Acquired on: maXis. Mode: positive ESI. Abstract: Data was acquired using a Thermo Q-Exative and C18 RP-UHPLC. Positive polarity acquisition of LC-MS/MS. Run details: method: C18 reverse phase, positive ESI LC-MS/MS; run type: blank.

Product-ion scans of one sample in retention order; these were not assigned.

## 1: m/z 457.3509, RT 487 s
102.096; 12
110.072; 8
156.985; 9
172.132; 10
174.075; 8
205.115; 7
224.908; 8
256.269; 7
267.207; 10
283.270; 7
284.258; 11
295.197; 8
301.205; 7
302.984; 9
314.211; 10
319.203; 7
321.202; 8
331.216; 7
339.209; 6
340.222; 12
341.229; 7
342.141; 7
344.229; 7
350.170; 7
350.330; 7
360.883; 10
368.071; 7
368.891; 9
410.366; 6
413.251; 7
417.225; 10
418.183; 7
420.193; 7
443.006; 6
455.234; 8
457.353; 100

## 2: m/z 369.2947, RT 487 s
124.090; 19
149.082; 9
152.055; 11
154.937; 8
157.025; 11
161.092; 7
165.975; 7
169.099; 7
175.036; 7
177.160; 9
185.022; 7
197.016; 8
197.069; 8
212.239; 9
215.177; 9
233.072; 9
233.139; 8
234.080; 8
237.089; 8
245.112; 8
251.111; 10
278.917; 8
285.177; 8
300.891; 7
322.197; 8
322.222; 8
323.254; 8
324.335; 8
324.360; 8
327.227; 34
328.233; 7
329.239; 10
331.241; 8
367.042; 7
367.190; 10
369.294; 100

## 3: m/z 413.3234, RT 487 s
51.081; 7
95.033; 8
95.087; 6
119.086; 7
142.961; 7
161.034; 6
178.124; 8
178.964; 7
193.115; 9
213.106; 6
217.089; 8
234.047; 6
235.052; 6
235.278; 6
240.915; 6
265.954; 6
278.906; 6
286.915; 7
295.201; 7
300.880; 7
301.145; 7
319.122; 7
320.853; 6
327.228; 6
331.216; 8
337.199; 6
342.229; 8
342.832; 6
347.308; 9
357.188; 6
365.121; 6
368.262; 6
369.268; 7
372.359; 6
378.278; 6
413.322; 100

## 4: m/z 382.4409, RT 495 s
109.100; 7
113.083; 5
141.090; 6
163.068; 7
166.958; 6
172.785; 5
176.114; 6
193.047; 6
197.025; 7
207.075; 6
212.225; 7
214.255; 35
215.260; 6
220.984; 5
226.940; 8
228.984; 6
242.195; 7
242.277; 6
245.072; 9
253.075; 6
274.958; 6
286.175; 6
305.982; 6
311.196; 7
313.198; 7
321.210; 7
325.173; 5
331.225; 6
337.261; 5
338.210; 7
338.346; 6
344.225; 6
345.192; 5
361.888; 5
364.290; 5
382.439; 100

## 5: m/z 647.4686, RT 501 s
90.977; 7
93.065; 7
134.090; 6
140.074; 10
172.059; 7
220.937; 6
226.952; 8
256.887; 8
267.048; 10
275.159; 8
280.973; 8
290.998; 8
308.913; 7
313.212; 8
323.863; 7
331.202; 7
333.271; 7
358.843; 8
360.849; 7
360.963; 9
362.861; 7
373.127; 7
373.234; 7
375.219; 9
379.165; 7
398.872; 7
414.844; 7
441.209; 7
443.224; 8
470.367; 8
542.227; 8
544.219; 7
547.768; 7
561.297; 9
587.090; 7
647.474; 100

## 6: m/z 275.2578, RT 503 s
91.054; 50
103.060; 13
105.072; 18
114.921; 13
115.057; 17
117.071; 41
128.064; 11
129.067; 37
140.060; 10
141.072; 19
143.090; 12
150.057; 11
153.072; 11
155.083; 22
178.077; 43
179.088; 10
190.077; 20
191.086; 100
192.094; 17
193.101; 18
202.119; 12
203.088; 53
204.097; 21
205.101; 72
209.928; 11
215.086; 10
215.142; 11
216.097; 13
217.103; 17
218.109; 74
231.125; 13
233.132; 47
246.789; 11
256.266; 17
257.254; 11
273.215; 26

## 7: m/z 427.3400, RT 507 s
137.130; 6
153.079; 8
158.967; 9
163.106; 7
171.088; 7
196.108; 10
223.105; 5
224.107; 5
240.916; 8
253.087; 8
253.195; 5
264.106; 7
267.272; 6
269.082; 5
278.164; 5
289.139; 6
297.113; 5
309.147; 8
311.132; 6
313.138; 5
324.323; 7
327.204; 6
331.216; 6
337.133; 5
337.206; 6
362.846; 5
364.833; 6
373.200; 6
376.301; 7
381.362; 7
410.845; 6
424.489; 6
425.237; 6
425.281; 12
425.319; 8
427.339; 100

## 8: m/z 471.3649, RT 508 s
108.052; 13
131.053; 15
181.050; 11
193.080; 7
198.902; 10
198.930; 8
200.923; 11
210.886; 7
221.135; 8
232.081; 9
234.827; 7
240.919; 12
255.198; 10
259.138; 8
276.089; 8
276.995; 9
278.898; 11
287.205; 8
301.216; 10
303.026; 9
309.182; 10
339.205; 8
339.240; 8
341.803; 9
345.240; 10
346.231; 10
352.182; 7
358.214; 8
363.816; 7
402.806; 13
407.219; 8
425.270; 8
469.243; 10
469.318; 9
469.358; 9
471.365; 100

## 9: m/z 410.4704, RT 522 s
156.122; 4
156.948; 4
156.982; 4
159.084; 5
161.069; 4
170.988; 4
186.222; 8
211.088; 4
212.233; 5
213.245; 4
213.265; 4
214.252; 15
233.078; 5
240.268; 4
240.912; 9
242.286; 17
244.300; 7
249.162; 4
262.026; 5
264.865; 4
284.107; 4
292.039; 5
300.002; 4
305.105; 4
314.169; 4
315.191; 4
327.232; 5
329.229; 4
337.220; 4
339.219; 4
349.151; 4
362.254; 4
373.207; 5
379.892; 4
393.133; 4
410.471; 100

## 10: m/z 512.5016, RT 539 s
88.074; 6
93.966; 5
96.092; 5
102.091; 6
111.077; 5
119.866; 5
126.952; 6
136.068; 6
143.092; 5
155.032; 5
173.101; 6
207.149; 6
228.234; 10
229.236; 5
234.973; 5
236.135; 5
238.254; 5
255.010; 5
256.264; 100
257.271; 17
274.236; 7
274.277; 14
283.263; 93
283.350; 5
284.269; 11
284.310; 7
285.294; 7
312.292; 5
329.193; 5
342.195; 5
381.335; 6
382.831; 6
395.110; 7
458.409; 6
510.530; 5
512.504; 72

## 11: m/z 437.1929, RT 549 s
96.924; 12
120.985; 14
136.067; 12
158.961; 11
165.126; 10
184.887; 21
185.014; 13
185.893; 18
214.242; 12
226.069; 13
234.081; 14
250.258; 13
251.023; 10
254.037; 12
256.091; 14
257.059; 11
262.876; 11
268.296; 15
270.318; 20
299.155; 11
303.122; 10
323.182; 10
333.125; 10
348.097; 10
348.193; 13
361.298; 10
377.219; 10
379.315; 14
381.323; 12
397.163; 13
415.341; 10
420.063; 10
432.532; 10
435.273; 11
435.368; 11
437.195; 100

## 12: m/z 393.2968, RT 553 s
64.017; 4
95.085; 6
101.060; 5
121.035; 4
149.024; 100
149.067; 4
150.027; 12
150.103; 5
151.035; 5
158.968; 5
161.094; 5
164.088; 4
167.039; 5
169.011; 4
172.980; 5
184.883; 8
220.175; 4
229.119; 4
231.188; 5
239.049; 4
243.142; 3
249.058; 4
253.049; 3
255.086; 4
259.183; 3
272.156; 4
273.180; 4
275.079; 4
331.165; 4
331.230; 4
346.171; 3
364.354; 5
369.326; 4
391.220; 4
391.254; 5
393.297; 18

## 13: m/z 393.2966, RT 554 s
80.870; 6
90.975; 7
94.940; 6
126.892; 8
133.065; 6
135.047; 6
142.942; 8
149.023; 100
150.028; 9
158.974; 6
165.126; 9
175.076; 7
184.891; 6
190.105; 6
197.097; 6
203.186; 6
206.112; 7
233.081; 7
272.166; 7
279.155; 8
281.126; 9
306.218; 8
323.154; 6
327.262; 7
333.151; 8
336.049; 7
342.096; 6
345.199; 8
349.232; 7
359.057; 9
386.058; 7
388.378; 6
391.191; 7
391.280; 13
391.323; 8
393.297; 19

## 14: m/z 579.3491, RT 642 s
107.966; 12
126.975; 11
135.005; 9
162.908; 11
163.000; 12
174.043; 13
205.006; 10
213.112; 11
227.090; 9
240.043; 9
245.077; 10
257.062; 10
260.911; 11
277.213; 9
290.242; 11
320.223; 10
325.201; 9
327.234; 16
343.079; 11
343.216; 27
352.969; 10
354.977; 9
373.231; 11
374.247; 9
375.249; 9
399.286; 12
400.113; 10
408.246; 9
410.196; 9
411.070; 16
411.123; 12
445.129; 10
493.227; 11
515.082; 12
577.469; 9
579.348; 100

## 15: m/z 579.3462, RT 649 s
88.117; 9
106.951; 8
177.017; 10
197.108; 8
205.015; 8
213.109; 9
214.012; 12
216.079; 10
218.115; 9
227.077; 9
247.014; 9
255.062; 8
275.030; 7
281.109; 11
284.915; 8
302.133; 11
308.019; 7
333.194; 9
339.121; 8
343.075; 8
343.215; 9
345.195; 10
375.052; 8
385.898; 8
400.132; 11
403.128; 9
430.310; 8
443.114; 16
461.154; 12
480.086; 8
494.249; 9
511.398; 8
539.414; 9
570.645; 8
576.428; 13
579.351; 100

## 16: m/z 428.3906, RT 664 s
82.957; 6
90.979; 7
117.107; 6
122.973; 6
123.012; 6
137.072; 5
158.964; 7
161.085; 5
162.998; 5
179.816; 5
185.007; 8
190.915; 7
205.010; 6
218.977; 5
250.866; 6
253.303; 8
255.053; 8
263.171; 6
270.140; 7
284.199; 6
285.329; 6
288.994; 8
293.214; 5
301.144; 6
309.180; 7
327.231; 5
329.194; 5
338.807; 5
342.760; 6
364.059; 6
367.131; 7
384.230; 6
388.368; 6
415.218; 8
426.368; 6
428.388; 100

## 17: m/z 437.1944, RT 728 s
78.988; 10
138.056; 9
146.985; 8
159.077; 10
162.994; 15
183.038; 9
184.890; 16
191.913; 9
193.013; 8
205.121; 10
211.112; 9
226.956; 9
229.045; 8
233.076; 11
239.055; 16
255.056; 15
257.069; 9
267.009; 9
269.957; 10
270.173; 9
270.255; 10
299.036; 9
301.192; 12
303.124; 9
305.176; 9
305.214; 9
315.684; 11
325.140; 10
325.222; 8
327.224; 15
355.170; 10
371.237; 10
392.181; 9
395.222; 9
435.326; 9
437.196; 100

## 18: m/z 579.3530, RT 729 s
103.079; 11
111.006; 12
146.915; 10
148.983; 11
155.039; 9
162.998; 14
184.069; 9
184.885; 8
190.909; 9
193.011; 9
211.054; 9
213.014; 11
231.135; 8
234.155; 8
245.047; 11
245.069; 12
255.050; 9
273.197; 11
287.088; 9
327.226; 16
343.218; 17
344.230; 9
373.233; 12
376.256; 9
400.241; 8
411.290; 8
415.351; 8
415.461; 9
429.162; 8
437.214; 10
459.923; 9
495.264; 8
534.290; 9
577.277; 8
577.454; 9
579.352; 100

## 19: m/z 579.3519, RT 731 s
104.995; 6
107.969; 7
123.076; 6
125.094; 8
134.074; 9
158.962; 8
182.884; 7
190.901; 7
191.025; 6
195.099; 6
205.061; 8
225.010; 8
229.108; 6
242.016; 7
251.106; 7
262.868; 8
263.148; 7
274.273; 7
278.192; 7
279.194; 7
308.205; 7
324.196; 7
327.224; 15
343.228; 7
347.083; 7
367.020; 7
373.158; 8
373.185; 9
373.244; 12
378.098; 6
378.272; 7
386.204; 7
401.069; 7
445.127; 8
493.319; 6
579.352; 100

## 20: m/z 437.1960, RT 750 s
63.985; 9
135.000; 10
160.079; 11
161.024; 11
161.089; 9
162.980; 11
187.029; 10
190.904; 8
199.121; 10
204.060; 8
207.024; 11
222.103; 9
222.162; 9
231.052; 9
232.998; 10
235.022; 11
267.110; 9
270.330; 10
271.069; 8
273.105; 8
279.141; 8
299.875; 10
301.147; 9
302.224; 10
307.072; 8
325.213; 8
334.925; 9
335.110; 9
371.221; 9
378.279; 9
391.075; 8
394.169; 11
411.177; 9
422.079; 9
435.325; 13
437.196; 100

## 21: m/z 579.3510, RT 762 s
146.917; 8
172.910; 7
175.028; 7
183.118; 11
193.118; 9
204.023; 10
221.013; 10
243.096; 9
255.059; 14
257.030; 10
275.033; 9
275.139; 11
283.093; 10
295.098; 8
297.816; 10
300.912; 10
311.107; 9
328.227; 9
343.217; 7
346.208; 9
355.049; 7
358.206; 9
360.347; 9
373.226; 12
396.225; 10
437.191; 8
443.141; 7
445.054; 8
446.128; 7
505.588; 11
506.335; 7
515.070; 10
531.141; 8
534.298; 8
577.331; 9
579.349; 100

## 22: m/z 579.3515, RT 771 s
124.119; 11
165.065; 13
175.036; 13
184.069; 12
191.083; 13
193.002; 9
204.921; 10
217.086; 14
219.014; 10
228.972; 9
236.979; 11
243.093; 23
251.011; 11
255.056; 9
259.872; 10
273.151; 10
284.832; 12
293.244; 10
301.012; 13
309.102; 10
327.226; 12
328.250; 10
367.191; 12
409.247; 10
413.181; 9
414.197; 12
417.220; 10
439.073; 10
440.282; 10
443.145; 11
445.252; 12
453.213; 9
492.241; 13
513.122; 9
515.049; 11
579.353; 100

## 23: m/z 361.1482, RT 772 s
90.977; 9
122.064; 9
125.094; 14
132.093; 11
135.052; 17
136.084; 16
137.058; 11
137.114; 14
143.000; 11
158.965; 11
159.083; 13
167.051; 12
177.015; 14
184.985; 11
205.087; 10
220.179; 9
225.016; 12
232.124; 13
237.112; 10
249.009; 13
259.199; 9
273.225; 12
275.176; 9
281.167; 16
301.013; 8
303.280; 13
317.141; 9
321.033; 13
346.831; 9
358.240; 13
359.149; 9
359.198; 18
359.230; 29
359.263; 14
359.334; 12
361.147; 100

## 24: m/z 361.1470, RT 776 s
95.086; 10
109.102; 8
113.066; 11
130.964; 7
146.970; 10
158.962; 13
161.125; 10
190.007; 7
190.187; 7
193.008; 8
195.099; 10
203.141; 8
216.896; 7
217.086; 11
227.033; 10
239.139; 8
244.092; 10
245.112; 11
258.135; 7
269.092; 8
288.065; 6
289.078; 7
289.146; 9
294.928; 7
295.099; 8
301.174; 9
303.269; 7
313.209; 6
313.289; 6
315.141; 7
315.856; 5
359.165; 11
359.204; 15
359.276; 9
359.325; 11
361.148; 100

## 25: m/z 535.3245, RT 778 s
90.975; 8
123.041; 15
139.038; 13
155.032; 11
155.071; 12
161.013; 8
162.999; 21
200.886; 8
205.012; 8
209.011; 8
209.862; 9
231.093; 9
251.143; 11
259.138; 10
271.144; 8
277.776; 9
278.184; 10
279.107; 10
288.953; 8
298.891; 10
298.973; 8
301.217; 11
321.067; 10
329.241; 8
335.153; 10
356.200; 9
362.989; 8
365.231; 8
369.201; 8
398.147; 8
401.132; 18
421.091; 8
443.219; 12
449.224; 10
504.891; 9
535.321; 100

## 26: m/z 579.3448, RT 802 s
97.929; 9
126.028; 8
130.843; 9
139.033; 10
141.068; 8
163.002; 23
175.109; 8
181.076; 8
183.096; 9
184.894; 7
195.112; 8
206.094; 12
206.986; 9
227.095; 9
240.899; 8
245.064; 8
255.054; 10
271.146; 8
289.036; 9
315.159; 9
327.225; 15
341.959; 9
343.114; 11
344.235; 9
361.017; 9
373.230; 9
377.176; 13
382.130; 10
399.356; 11
412.982; 8
494.239; 8
504.278; 9
535.275; 10
536.135; 10
577.393; 8
579.347; 100

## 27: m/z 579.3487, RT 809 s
143.066; 8
155.073; 8
164.927; 15
170.960; 8
184.887; 9
196.016; 8
205.095; 7
215.113; 9
222.989; 7
231.182; 8
242.077; 7
243.028; 8
247.092; 8
255.065; 8
278.188; 7
279.988; 7
288.166; 7
327.221; 23
328.242; 9
343.225; 14
345.222; 7
355.255; 8
372.254; 7
373.119; 7
373.229; 12
379.110; 8
401.168; 8
409.134; 8
411.079; 7
429.388; 8
453.194; 7
559.367; 7
575.448; 7
577.138; 7
577.410; 7
579.350; 100

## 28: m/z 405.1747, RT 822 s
77.023; 11
86.928; 14
118.061; 13
135.111; 12
176.158; 15
183.042; 16
184.980; 13
191.023; 13
193.131; 17
193.164; 12
195.103; 14
197.071; 11
201.954; 10
212.195; 12
219.072; 16
223.128; 10
227.121; 12
233.074; 12
234.895; 12
245.104; 17
267.053; 10
271.041; 13
289.107; 10
289.144; 12
305.281; 10
333.117; 16
335.250; 10
359.195; 10
359.293; 17
361.330; 21
389.309; 12
390.255; 11
391.218; 15
403.233; 25
403.338; 14
405.171; 100

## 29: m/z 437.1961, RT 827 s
128.050; 8
140.003; 10
153.011; 10
155.004; 10
162.997; 9
171.033; 11
173.028; 12
174.047; 8
185.010; 10
185.090; 9
186.888; 10
190.138; 9
199.037; 9
203.019; 9
203.056; 9
214.977; 10
231.752; 9
234.139; 10
255.059; 8
259.975; 9
273.141; 9
287.246; 13
299.174; 9
311.126; 8
316.140; 9
325.210; 9
327.231; 9
347.224; 9
373.239; 18
391.189; 11
418.265; 8
435.208; 9
435.246; 11
435.321; 12
435.358; 12
437.195; 100

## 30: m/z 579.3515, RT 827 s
111.044; 8
119.091; 8
155.029; 8
158.969; 10
160.981; 8
171.817; 10
184.110; 8
217.931; 13
221.011; 8
225.040; 8
228.963; 7
231.104; 9
256.066; 7
259.001; 12
287.142; 7
299.204; 7
302.888; 7
303.865; 8
327.227; 11
328.227; 8
334.907; 7
343.078; 8
343.223; 7
369.129; 7
373.233; 11
380.203; 7
384.050; 9
401.188; 7
445.034; 8
454.207; 9
494.260; 7
513.217; 7
537.124; 7
576.427; 8
577.502; 8
579.350; 100

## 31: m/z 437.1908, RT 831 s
90.977; 21
123.080; 12
142.982; 11
143.877; 11
146.043; 13
176.980; 12
184.888; 20
191.109; 16
199.005; 12
213.004; 14
229.088; 12
249.949; 11
251.016; 15
253.020; 12
255.053; 17
266.969; 11
279.006; 12
299.110; 12
321.162; 14
325.211; 15
326.215; 12
326.981; 13
327.226; 14
329.225; 12
347.222; 13
369.209; 14
371.210; 14
371.254; 14
391.199; 11
393.278; 11
407.213; 15
435.019; 12
435.221; 19
435.257; 15
435.327; 30
437.193; 100
